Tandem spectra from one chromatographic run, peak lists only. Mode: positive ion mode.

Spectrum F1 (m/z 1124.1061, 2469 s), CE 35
896.6343   100 / 925.6066   93

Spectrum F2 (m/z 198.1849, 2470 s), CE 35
82.9374   100 / 120.9656   71 / 97.0291   50 / 100.0736   38 / 106.9879   38 / 156.8379   37 / 180.1826   32 / 68.9473   28 / 123.1054   27 / 110.9948   26 / 95.0280   23 / 163.0754   20 / 156.1093   19 / 92.9543   19 / 125.1131   14 / 142.0754   14 / 167.9338   14 / 81.0447   11

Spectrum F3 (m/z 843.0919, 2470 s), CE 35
688.1967   100 / 812.5667   59 / 380.7166   44

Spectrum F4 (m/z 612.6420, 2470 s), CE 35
483.4299   100 / 481.8379   83 / 601.0652   82 / 523.5407   74 / 598.5281   53 / 594.2308   30 / 604.3724   30 / 548.2853   27 / 475.5028   26 / 516.3011   26 / 492.4698   25 / 355.2537   23 / 343.1949   20 / 608.6302   19 / 605.2783   16 / 314.8889   15 / 227.0122   10

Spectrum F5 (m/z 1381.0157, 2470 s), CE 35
519.6825   100

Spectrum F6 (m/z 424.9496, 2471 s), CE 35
407.0223   100 / 359.9273   52 / 382.3169   25 / 357.0651   21 / 367.0055   20 / 387.2714   11 / 378.8602   9 / 270.9238   8 / 269.9959   6

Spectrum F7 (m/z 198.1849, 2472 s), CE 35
97.0189   100 / 114.0937   84 / 92.9760   73 / 94.9504   72 / 82.9953   71 / 180.0901   55 / 106.9440   54 / 80.9970   51 / 163.1782   49 / 99.9579   41 / 124.8925   40 / 120.9920   39 / 69.0087   31 / 109.0064   30 / 181.0167   29 / 84.9650   16 / 136.9753   15 / 86.0214   12

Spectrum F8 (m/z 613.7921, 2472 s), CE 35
432.2188   100 / 555.2694   87 / 550.9869   51 / 596.0136   43 / 552.6107   42 / 357.2258   31 / 578.1481   29 / 549.5100   23 / 610.5184   22 / 484.8495   19 / 463.8293   17 / 575.1691   13 / 352.2780   12 / 410.2949   10

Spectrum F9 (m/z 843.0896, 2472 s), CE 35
812.2291   100 / 807.1147   93 / 397.1965   64 / 760.7291   43 / 788.4285   27 / 732.8761   13

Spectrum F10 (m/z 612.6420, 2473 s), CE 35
577.0526   100 / 606.0093   76 / 595.6140   75 / 485.4802   62 / 594.1794   49 / 565.4688   43 / 568.2486   27

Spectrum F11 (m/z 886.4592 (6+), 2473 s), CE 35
1927.9568   100 / 1846.4669   80 / 1994.9344   56 / 1003.5871   55 / 1982.9764   42 / 1917.7782   35 / 1981.0681   32 / 1965.7426   30 / 1902.6960   23 / 1967.1667   18 / 1974.5680   18 / 1996.5441   16 / 1945.2572   16 / 1931.8112   15 / 1995.6500   14 / 1968.0345   13 / 1910.7449   12 / 1849.9401   12

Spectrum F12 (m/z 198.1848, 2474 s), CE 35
81.0191   100 / 121.0035   97 / 82.9930   87 / 111.0168   77 / 92.9193   70 / 99.8547   57 / 135.1107   51 / 180.1772   51 / 106.9942   46 / 141.9752   45 / 128.0570   42 / 163.1907   39 / 114.1521   37 / 82.0429   34 / 181.2157   25 / 85.9832   25 / 124.9783   20 / 69.0062   18

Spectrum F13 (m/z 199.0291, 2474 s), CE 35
157.9427   100 / 96.9776   24 / 127.8688   16 / 83.0153   15 / 181.1122   13 / 107.0164   10 / 125.0400   8 / 180.1484   8 / 69.0809   8 / 92.9258   7 / 96.1304   7 / 101.0057   6 / 94.0614   5 / 120.9859   5 / 85.9376   4 / 182.2198   4 / 152.9694   3 / 122.9483   3

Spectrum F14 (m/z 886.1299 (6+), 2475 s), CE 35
1926.1267   100 / 1968.1871   59 / 1973.6477   42 / 1963.5026   32 / 1946.3206   29 / 1858.9169   28 / 1921.7760   26 / 1930.1583   24 / 1003.3453   24 / 1938.7863   19 / 1878.7855   18 / 1863.9811   15 / 1890.9163   15 / 1958.3707   14 / 1960.8361   12 / 1991.5118   11 / 1920.2894   11 / 1887.7917   11

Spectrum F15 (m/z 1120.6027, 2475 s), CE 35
989.8550   100 / 666.3420   61 / 778.3011   41 / 890.2759   35 / 1082.7885   34

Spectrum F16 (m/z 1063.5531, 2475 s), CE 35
1046.2577   100 / 1030.0547   74 / 1052.5254   46 / 951.9973   43 / 1051.6515   37 / 996.7952   33 / 930.7358   25 / 1029.1171   24 / 1004.4216   23 / 1031.8845   22 / 976.4430   21 / 1023.1855   20 / 980.7803   19 / 1003.3552   14 / 686.2886   13 / 1000.3860   6 / 1012.1260   6 / 491.2865   5

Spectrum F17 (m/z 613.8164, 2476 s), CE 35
594.8840   100 / 461.3282   92 / 604.3629   88 / 577.4183   85 / 326.9498   65 / 267.1676   56 / 307.3464   36 / 539.2365   34 / 537.7772   31 / 308.9413   27 / 532.9211   21

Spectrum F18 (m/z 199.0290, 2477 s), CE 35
157.9804   100 / 96.9307   23 / 83.0088   22 / 181.1185   20 / 111.0283   12 / 80.9329   12 / 163.0457   11 / 106.9105   9 / 124.9423   9 / 121.0651   7 / 68.9667   7 / 99.9518   6 / 92.9034   6 / 139.0468   5 / 135.0488   4 / 86.0108   4 / 121.9831   3 / 141.0547   3

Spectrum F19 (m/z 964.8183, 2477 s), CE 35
937.7313   100 / 958.3061   89 / 926.6754   73 / 940.7986   22 / 819.5247   11 / 665.8495   9

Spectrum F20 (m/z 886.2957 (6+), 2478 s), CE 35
1971.7169   100 / 1955.1488   58 / 1906.6086   28 / 1981.6400   25 / 1003.4432   19 / 1992.8777   17 / 1990.4152   14 / 1969.9655   12 / 1980.8973   12 / 1995.2565   10 / 1975.7527   10 / 1982.9398   9 / 1973.0975   8 / 1986.9779   8 / 1934.0157   7 / 1879.7415   6 / 1993.6981   6 / 1999.5856   6

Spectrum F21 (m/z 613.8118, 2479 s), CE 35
599.8671   100 / 356.9647   33 / 599.0827   32 / 567.1622   30 / 384.9819   28 / 534.1403   28 / 593.4066   21 / 517.3887   19 / 555.1978   18 / 455.2486   15 / 514.9468   13 / 473.1798   10 / 566.4158   10

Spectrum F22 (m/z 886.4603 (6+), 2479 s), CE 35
1996.6676   100 / 1961.8571   48 / 1924.3441   46 / 1932.0675   43 / 1998.9838   40 / 1956.5359   39 / 1994.3483   26 / 1940.9279   25 / 1897.3031   24 / 1988.6237   24 / 1978.1443   21 / 1979.5507   20 / 1707.1815   14 / 1987.0668   14 / 1925.0579   14 / 1989.5989   13 / 1917.6010   12 / 1891.1539   12

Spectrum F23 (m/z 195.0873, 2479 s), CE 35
138.0425   100 / 133.0472   40 / 153.8720   24 / 176.9039   21 / 88.9493   19 / 138.9896   9 / 106.9757   7 / 163.0585   7 / 112.8998   5 / 91.0754   3 / 137.0405   2

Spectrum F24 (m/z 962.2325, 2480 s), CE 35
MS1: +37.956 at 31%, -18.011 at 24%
939.3065   100

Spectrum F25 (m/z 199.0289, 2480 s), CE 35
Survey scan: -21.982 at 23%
157.9265   100 / 181.1399   21 / 83.0041   14 / 106.9072   9 / 139.0454   8 / 156.1903   7 / 155.0685   7 / 110.8999   6 / 163.1508   6 / 99.9745   6 / 96.9238   6 / 73.9973   5 / 137.1418   4 / 69.0285   4 / 108.9422   3 / 71.0725   3 / 184.0033   2 / 129.0884   2

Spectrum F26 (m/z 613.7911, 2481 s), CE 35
600.4240   100 / 595.6408   32 / 594.4089   31 / 539.3917   26 / 400.9814   9 / 240.2552   8 / 223.1500   8

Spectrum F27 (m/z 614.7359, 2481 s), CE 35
596.9794   100 / 541.0945   88 / 601.6801   65 / 586.1150   60 / 467.5010   54 / 574.5245   35 / 592.1874   28 / 577.9241   25 / 201.1302   19 / 571.7137   17 / 499.9755   14 / 544.1219   14 / 568.0364   12

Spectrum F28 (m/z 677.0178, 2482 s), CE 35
508.8887   100 / 645.4097   93 / 641.1171   59 / 631.1793   36 / 506.2115   34 / 526.0432   33 / 423.0372   20 / 653.4270   18 / 493.0693   15 / 635.4526   15 / 669.8530   15 / 652.6840   9 / 474.7846   9

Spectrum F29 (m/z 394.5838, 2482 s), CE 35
377.1436   100 / 375.9971   56 / 349.2267   49 / 373.8153   36 / 353.2849   33 / 339.0048   29 / 348.1877   29 / 316.9429   26 / 351.9162   23 / 265.2928   20 / 176.0845   15 / 312.3792   14 / 150.0495   11 / 338.0135   10 / 145.1666   9 / 229.1049   8 / 350.6564   7 / 367.2910   7

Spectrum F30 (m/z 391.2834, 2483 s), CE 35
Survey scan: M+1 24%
149.0373   100 / 279.8990   57 / 166.9377   40 / 149.9538   31 / 279.1206   28 / 261.0042   24 / 375.1189   21 / 350.9722   8 / 168.0199   7 / 382.6790   7 / 286.2835   6 / 373.8484   5 / 259.7202   5 / 261.7592   5 / 145.0807   3

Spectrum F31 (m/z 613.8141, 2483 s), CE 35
455.2570   100 / 590.7014   59 / 409.1371   43 / 357.9587   40 / 595.6564   35 / 568.2145   24 / 567.1683   19 / 578.1045   15 / 442.2667   11

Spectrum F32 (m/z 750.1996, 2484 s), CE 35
585.8530   100 / 460.8541   28 / 301.6641   23

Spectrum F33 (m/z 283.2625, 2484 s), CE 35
265.2815   100 / 247.3104   29 / 241.9532   17 / 269.3062   16 / 123.0418   10 / 165.0953   8 / 155.1849   8 / 96.9971   8 / 138.1773   7 / 143.0091   5 / 242.8128   5 / 88.9177   4 / 266.1247   3 / 274.9416   3 / 168.8138   3 / 150.9435   3 / 133.0357   2

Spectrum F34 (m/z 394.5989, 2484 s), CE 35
282.2906   100 / 334.9958   93 / 377.4054   75 / 354.0505   73 / 348.8612   69 / 350.7540   65 / 293.1130   28 / 151.9501   24 / 263.9132   18

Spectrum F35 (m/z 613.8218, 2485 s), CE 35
604.7227   100 / 508.1622   64 / 556.8226   38 / 455.2798   30 / 544.9894   19

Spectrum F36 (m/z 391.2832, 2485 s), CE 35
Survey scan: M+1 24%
166.9380   100 / 260.4741   35 / 150.1163   21 / 374.5682   13 / 279.5136   12 / 261.6404   10

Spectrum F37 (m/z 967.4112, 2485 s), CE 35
945.1008   100 / 824.9091   42 / 446.0530   32 / 948.8636   18

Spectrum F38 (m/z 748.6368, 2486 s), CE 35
456.1358   100 / 546.3519   34 / 358.7503   27 / 343.5413   11

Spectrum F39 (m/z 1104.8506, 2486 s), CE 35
1082.7307   100 / 419.1986   21 / 363.1141   15 / 870.8783   14 / 337.6956   12

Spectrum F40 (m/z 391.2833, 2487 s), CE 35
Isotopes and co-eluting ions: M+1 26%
149.9643   100 / 148.9904   55 / 261.0044   47 / 279.8189   39 / 226.7530   34 / 279.0852   25 / 341.1564   21 / 275.9532   10 / 318.3223   7 / 260.1561   6

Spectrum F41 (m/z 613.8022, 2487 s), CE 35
521.0350   100 / 596.3505   94 / 571.2418   92 / 595.0937   80 / 586.7468   75 / 265.1934   48 / 284.1167   43

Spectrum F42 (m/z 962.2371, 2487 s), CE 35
943.9553   100 / 609.4304   23 / 898.0662   19 / 940.5178   14 / 906.2533   8 / 402.2083   7

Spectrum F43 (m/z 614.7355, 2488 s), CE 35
593.7515   100 / 543.3832   71 / 399.3899   56 / 569.4667   48 / 238.8881   34 / 441.9583   23 / 479.1424   15 / 517.7031   15

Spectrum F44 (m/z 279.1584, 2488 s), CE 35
204.8857   100 / 166.9574   12 / 243.2862   9 / 204.2531   6 / 123.1022   3

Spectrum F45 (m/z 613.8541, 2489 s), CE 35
596.6222   100 / 556.9420   49 / 603.0567   45 / 569.9789   44 / 508.3762   19 / 499.0281   17 / 455.1619   13 / 451.2669   12 / 421.1909   11 / 567.3561   11

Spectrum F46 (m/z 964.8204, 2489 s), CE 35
645.9056   100 / 826.4222   76 / 443.4631   40

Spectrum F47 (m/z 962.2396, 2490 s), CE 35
809.9987   100

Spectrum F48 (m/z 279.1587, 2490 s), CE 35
204.8896   100 / 149.1605   36 / 261.9383   22 / 221.1575   13 / 162.9056   8 / 238.0066   6 / 201.0459   5 / 133.1104   4 / 226.2162   4

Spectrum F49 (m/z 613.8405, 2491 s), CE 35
596.2496   100 / 447.9469   95 / 595.4158   88 / 605.1436   63 / 382.9664   52 / 577.9763   52 / 358.9259   35 / 409.4322   30 / 516.1979   23 / 568.1458   23 / 281.0421   18 / 520.9927   14 / 569.2457   13

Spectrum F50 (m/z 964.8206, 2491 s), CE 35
948.7107   100

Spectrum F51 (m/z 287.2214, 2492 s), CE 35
269.2386   100 / 199.1589   24 / 222.8700   21 / 246.0565   19 / 224.9442   17 / 240.9926   17 / 259.1208   17 / 270.1155   15 / 229.0938   12 / 174.7957   12 / 161.1534   11 / 94.9239   10 / 231.0574   10 / 227.2005   10 / 186.9949   7 / 171.1409   7 / 173.1517   6 / 155.9076   6

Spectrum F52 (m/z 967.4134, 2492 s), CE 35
472.9457   100 / 608.4492   11 / 775.3738   9

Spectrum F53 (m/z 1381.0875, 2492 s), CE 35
1201.7981   100

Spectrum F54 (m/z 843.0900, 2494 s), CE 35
831.5297   100 / 824.4684   64 / 796.7960   53 / 794.6254   45 / 752.0764   41 / 833.4547   21 / 838.8021   16

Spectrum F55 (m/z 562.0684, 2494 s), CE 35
553.7259   100 / 283.1855   66 / 515.9810   44 / 424.3138   37 / 440.9343   36 / 368.2008   36 / 540.4059   30 / 375.9125   25 / 547.8337   24 / 518.2096   24 / 551.2205   23 / 545.3743   20 / 207.0040   19 / 543.8718   19 / 506.9393   13 / 544.6806   12 / 485.3894   10

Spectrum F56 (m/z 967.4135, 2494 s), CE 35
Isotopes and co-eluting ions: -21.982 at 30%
930.7197   100 / 949.9062   59 / 955.2352   45 / 950.7725   30

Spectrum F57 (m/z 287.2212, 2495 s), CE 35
269.2289   100 / 224.7946   24 / 188.8555   23 / 240.9883   23 / 251.1298   18 / 234.9721   15 / 172.9287   15 / 191.1294   13 / 251.9353   11 / 223.0567   11 / 176.8134   11 / 270.1871   9 / 231.2562   9 / 175.0310   8 / 108.9149   7 / 201.0153   5

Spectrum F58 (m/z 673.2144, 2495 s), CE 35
654.7232   100 / 655.9977   73 / 553.2936   40 / 618.1990   37 / 571.3348   34 / 447.2996   33 / 629.1948   25 / 478.8792   21 / 655.3864   18

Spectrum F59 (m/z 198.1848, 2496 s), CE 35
120.9471   100 / 69.0111   82 / 96.8568   73 / 156.9897   70 / 83.0933   58 / 180.1592   54 / 107.0248   47 / 93.0243   47 / 142.1239   43 / 125.1422   28 / 86.0080   24 / 135.0848   23 / 80.9388   21 / 114.0905   20 / 85.0177   11 / 91.0199   11 / 154.8972   9 / 123.0753   8

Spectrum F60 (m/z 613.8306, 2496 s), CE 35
595.1887   100 / 554.2831   67 / 535.2030   58 / 393.3430   50 / 553.6581   47 / 589.1671   44 / 269.1762   42 / 586.2604   36 / 560.1904   32 / 596.5659   15 / 549.0261   14

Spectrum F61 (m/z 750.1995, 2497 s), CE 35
703.9299   100 / 647.3484   70 / 652.7867   67 / 710.3862   19

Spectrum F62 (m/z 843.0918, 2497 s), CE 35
438.3091   100 / 826.0667   98 / 824.5594   90 / 815.2460   55 / 724.3231   10

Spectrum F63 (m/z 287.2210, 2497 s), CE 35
269.0532   100 / 246.0891   40 / 174.9957   24 / 199.1636   23 / 241.1660   21 / 245.2911   17 / 259.2853   16 / 123.0405   16 / 119.0509   11 / 251.0009   11 / 278.0625   9 / 139.1302   9 / 141.9028   9 / 242.3059   8 / 222.9319   6 / 157.1752   6 / 269.7148   5 / 225.0408   5

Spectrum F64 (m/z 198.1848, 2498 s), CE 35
83.0423   100 / 96.9869   82 / 156.9658   80 / 120.8854   73 / 124.9437   73 / 106.9236   56 / 180.1524   47 / 111.0655   41 / 114.0927   41 / 128.0068   38 / 189.1890   30 / 169.9344   26 / 86.0345   26 / 95.0728   23 / 163.1653   19 / 81.0073   18 / 134.9683   15 / 108.8800   15

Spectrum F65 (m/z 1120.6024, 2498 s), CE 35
666.1215   100 / 1060.7466   95 / 1064.3862   39 / 778.0281   38 / 1078.2026   33 / 874.0563   24 / 1074.0554   18

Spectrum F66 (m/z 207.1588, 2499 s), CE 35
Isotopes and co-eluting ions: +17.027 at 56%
150.9688   100 / 133.0618   51 / 144.9689   27 / 88.9282   14 / 189.0134   6 / 118.9282   5 / 146.9665   3 / 179.0069   2 / 86.9511   2

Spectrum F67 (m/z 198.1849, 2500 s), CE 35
96.8930   100 / 120.9404   34 / 113.9950   32 / 94.9613   29 / 106.9585   24 / 93.0921   22 / 85.8847   22 / 80.8813   22 / 69.1023   20 / 128.1414   19 / 157.1175   19 / 179.9319   19 / 125.0210   16 / 111.0214   15 / 71.9470   11 / 85.0452   11 / 100.0311   11 / 138.0470   10

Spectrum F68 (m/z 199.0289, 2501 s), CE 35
157.9811   100 / 180.9512   34 / 97.0014   17 / 110.9864   10 / 121.0823   9 / 82.9655   8 / 113.9453   8 / 99.9275   6 / 163.1879   6 / 107.1436   6 / 81.0522   6 / 78.9442   5 / 95.1166   5 / 127.9085   4 / 143.1420   3 / 96.0189   3 / 142.1467   3 / 171.1507   3

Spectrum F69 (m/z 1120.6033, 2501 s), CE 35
1099.0226   100 / 778.6475   37 / 1103.3391   35

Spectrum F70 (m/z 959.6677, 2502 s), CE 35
674.7888   100

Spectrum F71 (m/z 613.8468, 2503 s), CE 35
586.0119   100 / 552.3771   79 / 591.4025   51 / 513.0169   34 / 415.3669   34 / 558.3464   31 / 582.8876   27 / 425.4696   25 / 489.0864   23 / 523.2545   23 / 595.7767   22 / 261.1719   16 / 567.1375   16 / 559.0712   15 / 554.2510   14 / 515.4865   12 / 510.2073   11 / 432.9019   9

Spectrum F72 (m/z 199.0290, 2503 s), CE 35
157.9959   100 / 97.1127   17 / 181.1694   16 / 111.0720   14 / 121.0379   11 / 81.0871   10 / 106.9507   7 / 94.9702   7 / 74.0692   6 / 68.9912   5 / 163.1580   4 / 177.0294   4 / 82.9893   4 / 93.9791   3 / 137.8390   3 / 115.9825   3 / 125.1540   2 / 93.0315   2

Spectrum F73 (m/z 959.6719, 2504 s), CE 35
928.3423   100 / 941.2044   81 / 797.8329   43

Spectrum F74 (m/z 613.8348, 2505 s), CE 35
605.2368   100 / 475.2305   74 / 596.9894   66 / 411.0854   60 / 517.1403   52 / 569.5536   46 / 315.2345   45 / 486.4767   44 / 595.9098   36 / 583.8162   27 / 310.0364   25 / 586.5882   20

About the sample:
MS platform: LTQ-FT (Thermo Fisher Scientific)
Run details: blank or medium control
Data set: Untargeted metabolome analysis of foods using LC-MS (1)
